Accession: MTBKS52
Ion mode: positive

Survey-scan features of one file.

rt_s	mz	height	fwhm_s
960	599.415	1.0e2	4
960	617.430	8.7e1	4
962	367.288	6.6e2	3
962	619.616	1.0e2	4
963	293.289	1.6e2	4
963	349.280	1.5e2	3
963	312.321	1.3e2	5
963	310.740	7.6e1	2
963	389.273	7.6e1	4
971	337.334	3.3e2	4
971	338.348	9.4e1	9
972	336.326	1.0e3	4
972	319.305	2.9e2	4
979	336.332	1.3e2	3
979	607.297	1.6e2	2
979	606.293	9.0e1	4
990	101.073	1.5e2	74
992	324.333	1.5e2	3
1000	413.268	9.6e2	4
1000	391.288	7.0e2	4
1000	803.555	2.8e2	3
1000	149.027	2.2e2	4
1001	279.166	8.7e1	3
1001	371.311	8.1e1	4
1002	393.303	2.9e2	5
1007	413.275	1.6e2	5
1010	541.130	2.8e2	6
1010	542.132	1.6e2	5
1010	557.101	1.2e2	5
1010	540.169	9.4e1	4
1011	536.169	1.5e3	6
1011	543.128	1.2e2	5
1011	550.189	2.4e2	6
1019	957.575	7.9e1	4
1020	250.183	2.3e2	5
1020	675.683	3.9e3	3
1020	266.176	1.8e2	4
1020	322.327	1.7e2	5
1020	697.672	1.1e2	3
1020	303.313	8.7e1	5
1021	339.334	2.3e3	2
1021	338.778	1.7e3	3
1021	338.877	1.5e3	2
1021	321.319	6.5e2	4
1021	338.619	5.3e2	4
1021	406.331	4.3e2	4
1021	954.626	3.4e2	6
1021	340.367	2.6e2	2
1021	613.499	8.2e1	9
1021	959.580	8.8e2	7
1021	228.200	2.3e2	5
1021	360.332	8.6e1	3
1022	312.331	3.4e2	3
1022	975.558	7.9e1	7
1023	933.532	9.9e1	10
1026	566.573	7.8e1	16
1029	685.444	4.9e2	7
1029	694.505	3.2e2	7
1029	747.533	7.8e1	7
1030	764.542	4.4e2	7
1030	708.519	4.2e2	6
1030	763.526	3.8e2	6
1030	663.463	3.2e2	6
1030	750.532	4.0e2	7
1030	701.425	7.7e1	7
1046	731.440	1.5e2	4
1047	797.526	2.6e3	3
1047	792.572	7.9e2	3
1047	865.522	1.0e2	3
1047	766.518	8.2e1	4
1047	771.474	3.0e2	3
1047	613.492	2.0e2	3
1047	813.498	2.0e2	4
1047	691.416	2.0e2	3
1047	806.587	1.6e2	2
1047	753.411	1.0e2	3
1047	800.530	8.6e1	3
1057	467.109	3.1e2	3
1057	468.109	1.7e2	3
1057	469.107	1.1e2	2
1068	144.983	4.6e2	14
1068	146.984	2.7e2	15
1068	527.857	3.4e2	3
1068	487.825	1.9e2	4
1069	490.820	1.4e3	2
1069	486.829	8.4e2	3
1069	445.808	3.1e2	5
1069	447.803	2.3e2	3
1069	484.834	1.8e2	3
1069	495.815	1.7e2	2
1069	149.957	4.3e2	2
1069	449.801	3.8e2	3
1069	300.903	1.8e2	4
1069	308.898	1.7e2	2
1069	102.511	8.6e1	2
1069	451.802	8.5e1	3
1069	121.963	7.9e1	2
1070	182.973	3.2e2	5
1070	223.994	1.8e2	4
1070	421.806	1.1e2	3
1070	274.866	8.7e1	6
1071	241.889	4.0e2	6
1071	282.918	1.1e2	6
1073	242.892	9.6e1	6
1073	172.963	1.6e2	3
1074	131.936	8.0e1	5
1075	158.964	5.1e2	20
1075	110.020	2.1e2	18
1075	128.955	1.9e2	21
1076	182.988	2.2e2	12
1078	154.994	1.9e2	15
1079	159.972	7.8e1	17
1080	111.979	1.1e2	13
1080	130.970	2.7e2	21
1081	141.960	6.2e2	52
1081	258.892	1.8e2	28
1083	287.895	1.2e2	19
1084	113.964	6.1e2	29
1091	246.870	1.6e2	13
